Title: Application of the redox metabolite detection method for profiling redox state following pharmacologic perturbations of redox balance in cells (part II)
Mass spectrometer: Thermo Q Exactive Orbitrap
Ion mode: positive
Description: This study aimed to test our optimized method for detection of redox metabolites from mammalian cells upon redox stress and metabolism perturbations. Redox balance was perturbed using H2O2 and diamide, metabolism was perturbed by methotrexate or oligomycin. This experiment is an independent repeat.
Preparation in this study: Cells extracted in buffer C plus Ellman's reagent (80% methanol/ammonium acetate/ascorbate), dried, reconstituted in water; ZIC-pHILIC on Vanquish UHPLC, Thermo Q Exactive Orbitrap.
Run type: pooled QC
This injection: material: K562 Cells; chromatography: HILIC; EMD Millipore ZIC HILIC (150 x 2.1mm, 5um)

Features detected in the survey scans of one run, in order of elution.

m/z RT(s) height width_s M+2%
352.061 433 3.5e5 15 -
162.998 433 3.4e5 54 -
499.207 433 3.2e5 9 -
234.982 433 3.2e5 28 -
75.076 433 3.0e5 17 -
154.026 433 2.7e5 15 -
269.080 433 2.7e5 11 -
204.142 433 2.5e5 11 -
236.998 433 2.3e5 17 -
187.126 433 2.2e5 224 -
461.107 433 2.1e5 9 -
483.229 433 1.7e5 9 -
255.008 433 1.3e5 15 -
228.086 435 9.6e5 17 -
116.064 435 9.2e5 13 -
116.078 435 6.0e5 15 -
160.097 435 5.0e5 13 -
354.201 435 3.9e5 17 -
249.184 435 3.8e5 229 -
154.044 435 3.1e5 147 -
121.081 435 3.0e5 15 -
97.991 435 1.9e5 69 -
409.269 435 1.7e5 22 -
220.093 435 1.4e5 13 -
100.112 435 1.4e5 82 -
330.008 435 1.3e5 106 -
184.073 435 1.0e5 17 -
91.771 435 6.8e4 11 -
327.158 438 1.1e6 22 -
116.076 438 1.1e6 19 -
158.092 438 1.1e6 13 -
116.104 438 1.1e6 11 -
211.105 438 9.5e5 13 -
192.074 438 7.6e5 19 -
420.331 438 6.1e5 412 -
199.180 438 4.7e5 235 -
116.080 438 4.4e5 11 -
251.000 438 2.8e5 132 -
195.102 438 1.5e5 13 -
247.078 438 1.4e5 11 -
498.280 438 1.3e5 9 -
213.094 438 1.1e5 15 -
575.129 440 9.7e5 15 -
378.138 440 2.4e5 11 -
455.169 440 2.2e5 11 -
450.153 440 1.7e5 9 -
179.106 440 1.4e5 35 -
150.058 440 1.1e5 22 -
576.409 440 1.0e5 17 -
188.175 440 9.3e4 13 -
372.958 442 2.8e5 13 -
371.150 442 2.8e5 13 -
597.110 442 2.4e5 13 -
113.107 442 1.6e5 78 -
214.099 442 1.6e5 6 -
184.181 442 1.5e5 61 -
385.218 442 1.3e5 15 -
251.185 442 1.3e5 13 -
300.201 442 1.3e5 15 -
732.551 442 1.2e5 26 -
158.096 442 1.2e5 22 -
111.055 442 1.1e5 9 -
168.065 442 8.1e4 9 -
285.057 444 6.6e5 17 -
171.090 444 4.5e5 17 -
156.076 444 4.2e5 6 -
182.089 444 4.0e5 6 -
331.001 444 3.9e5 239 -
118.065 444 3.4e5 13 -
220.037 444 3.1e5 15 -
172.120 444 2.8e5 13 -
381.179 444 2.3e5 15 -
301.031 444 2.3e5 15 -
122.096 444 2.2e5 113 -
496.145 444 1.8e5 15 -
394.940 444 1.7e5 15 -
130.067 444 1.6e5 13 -
191.164 444 1.4e5 28 -
448.363 444 1.3e5 65 -
241.079 444 1.3e5 11 -
136.021 444 1.2e5 67 -
127.076 444 1.1e5 13 -
244.165 444 1.0e5 9 -
160.043 444 9.7e4 22 -
282.221 444 8.6e4 13 -
157.133 444 8.4e4 11 -
399.249 444 8.1e4 9 -
95.049 444 8.0e4 9 -
270.217 444 6.8e4 13 -
150.112 444 6.4e4 17 -
226.045 446 1.0e6 19 -
188.101 446 1.0e6 13 -
263.076 446 6.2e5 22 -
121.065 446 4.8e5 15 -
219.097 446 4.1e5 13 -
183.078 446 3.7e5 19 -
277.089 446 3.6e5 13 -
126.102 446 3.0e5 15 -
137.060 446 2.4e5 11 -
171.074 446 2.3e5 13 -
